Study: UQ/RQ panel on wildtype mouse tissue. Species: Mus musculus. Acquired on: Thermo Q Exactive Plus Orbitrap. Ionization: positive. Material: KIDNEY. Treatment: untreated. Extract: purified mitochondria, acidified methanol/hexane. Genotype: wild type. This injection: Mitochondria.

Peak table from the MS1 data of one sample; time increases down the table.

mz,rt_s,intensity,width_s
891.466,605,4.4e4,7
870.454,605,3.8e4,4
862.629,605,3.6e4,3
934.543,605,6.6e4,9
779.583,605,9.5e4,1
848.454,605,4.3e4,1
822.638,605,1.2e5,3
802.457,605,7.0e4,3
843.605,605,3.7e4,2
754.563,605,8.3e4,10
794.446,605,5.2e4,6
892.488,605,3.8e4,1
824.464,606,4.9e4,2
875.479,606,6.1e4,8
840.428,606,8.8e4,14
858.506,606,7.3e4,1
802.434,606,7.3e4,3
862.644,606,4.7e4,2
908.488,606,5.1e4,1
896.458,606,4.6e4,1
800.662,606,4.3e4,1
824.606,606,4.2e4,2
848.610,606,3.6e4,3
856.575,607,8.0e4,2
872.714,607,8.0e4,8
869.465,607,4.6e4,7
805.565,607,1.5e5,38
864.431,607,7.1e4,10
926.550,607,5.2e4,1
856.441,607,4.8e4,6
913.571,607,5.5e4,8
763.501,607,1.6e5,13
841.448,607,4.9e4,7
892.489,607,4.4e4,3
845.535,607,5.5e4,3
864.614,607,4.0e4,1
927.534,607,3.9e4,1
800.659,607,3.7e4,2
851.496,608,4.9e4,2
842.593,608,4.6e4,7
767.253,608,3.6e4,8
874.469,608,9.0e4,22
856.601,608,9.0e4,5
858.495,608,8.4e4,2
874.718,608,7.8e4,6
878.579,608,6.8e4,5
868.456,608,5.8e4,3
926.530,608,4.3e4,2
690.506,608,9.7e4,32
853.559,608,5.6e4,9
825.466,608,4.0e4,5
831.563,608,8.9e4,3
861.549,608,4.7e4,2
862.449,608,4.0e4,1
858.588,608,6.4e4,4
937.456,608,4.5e4,17
896.472,608,4.1e4,4
755.574,608,3.9e4,1
822.458,609,4.9e4,26
881.506,609,4.5e4,6
655.564,609,3.9e4,5
852.560,609,9.6e4,37
942.485,609,6.7e4,9
729.558,609,4.5e4,21
803.460,609,4.3e4,2
890.590,609,5.9e4,1
875.476,609,6.4e4,6
802.452,609,5.9e4,8
691.511,609,5.2e4,14
890.457,609,4.9e4,1
865.438,609,4.4e4,1
925.743,609,4.1e4,2
834.248,609,3.6e4,6
898.470,609,3.8e4,1
826.569,609,4.9e4,6
886.730,610,4.4e4,10
854.577,610,5.2e4,1
908.627,610,3.8e4,5
728.556,610,7.8e4,54
886.546,610,7.2e4,8
890.612,610,6.4e4,1
799.665,610,5.3e4,1
823.456,610,4.6e4,17
824.446,610,7.6e4,7
842.607,610,5.2e4,2
943.491,610,6.1e4,4
799.680,610,5.2e4,1
863.587,610,3.9e4,1
634.528,611,6.9e4,25
702.552,611,5.7e4,12
664.463,611,4.0e4,6
803.454,611,4.8e4,3
730.570,611,4.3e4,15
913.597,611,6.8e4,3
908.490,611,4.9e4,2
965.481,611,4.2e4,4
845.537,611,4.1e4,4
863.570,611,3.9e4,2
858.586,611,5.3e4,1
926.549,611,4.9e4,1
882.482,611,7.0e4,1
844.512,611,4.9e4,5
868.467,611,5.5e4,2
892.503,611,4.5e4,2
851.496,612,4.3e4,5
862.624,612,4.0e4,1
864.450,612,4.8e4,2
831.583,612,7.5e4,4
875.474,612,5.3e4,6
664.459,612,3.8e4,2
944.492,612,4.8e4,3
907.631,612,1.1e5,8
857.575,612,4.2e4,3
908.481,612,3.9e4,1
858.484,613,8.4e4,4
858.586,613,6.6e4,3
868.452,613,5.4e4,1
966.487,613,4.0e4,1
865.442,613,4.3e4,8
831.695,613,6.5e4,4
806.693,613,5.6e4,29
842.588,613,4.4e4,3
748.803,613,3.7e4,12
774.831,613,4.6e4,20
741.636,613,3.8e4,14
880.612,614,8.2e4,20
799.680,614,5.9e4,2
943.480,614,4.6e4,2
890.448,614,4.2e4,2
633.523,614,1.2e5,45
875.481,614,4.9e4,1
758.670,614,3.6e4,2
927.523,614,3.7e4,2
927.753,614,8.7e4,55
831.585,614,6.8e4,1
851.489,614,5.3e4,10
740.625,614,1.2e5,14
782.683,614,5.8e4,28
734.675,614,5.1e4,46
892.483,614,3.9e4,1
824.449,614,5.8e4,2
881.497,614,4.0e4,2
766.768,614,5.9e4,43
854.554,614,5.4e4,3
860.522,615,8.7e4,5
854.575,615,6.4e4,1
848.608,615,3.9e4,13
800.664,615,4.0e4,7
806.874,615,3.8e4,14
949.494,615,3.6e4,1
965.470,616,4.0e4,7
864.444,616,5.9e4,6
892.490,616,4.0e4,4
834.240,616,3.8e4,10
874.722,616,9.0e4,15
856.569,616,8.2e4,40
740.794,616,4.9e4,4
798.527,616,8.5e4,4
913.562,616,6.1e4,24
799.679,616,6.7e4,3
862.620,616,5.3e4,3
890.449,616,4.2e4,1
912.577,616,1.4e5,7
845.542,616,3.8e4,1
860.522,617,8.8e4,9
824.445,617,6.4e4,2
824.457,617,6.2e4,5
869.452,617,3.6e4,1
844.508,617,3.6e4,2
842.587,617,5.1e4,4
840.426,617,4.8e4,1
942.476,617,4.8e4,2
824.606,617,5.1e4,28
907.596,617,9.9e4,1
858.584,617,5.2e4,3
841.575,617,3.7e4,2
934.547,618,6.0e4,1
928.764,618,3.7e4,8
927.525,618,3.6e4,2
706.544,618,9.9e4,2
740.734,618,3.9e4,2
831.705,618,6.5e4,1
832.239,618,4.3e4,30
848.613,618,4.1e4,2
912.576,618,1.3e5,1
702.546,618,5.6e4,18
755.562,618,3.8e4,10
873.713,618,4.8e4,62
875.480,618,4.6e4,2
857.570,618,3.8e4,3
882.480,618,7.0e4,1
753.555,618,6.6e4,3
934.532,618,5.1e4,4
831.582,618,7.9e4,2
861.530,618,5.0e4,2
800.535,618,3.9e4,4
822.615,619,1.5e5,17
907.594,619,9.3e4,2
840.438,619,5.2e4,10
753.549,619,6.4e4,1
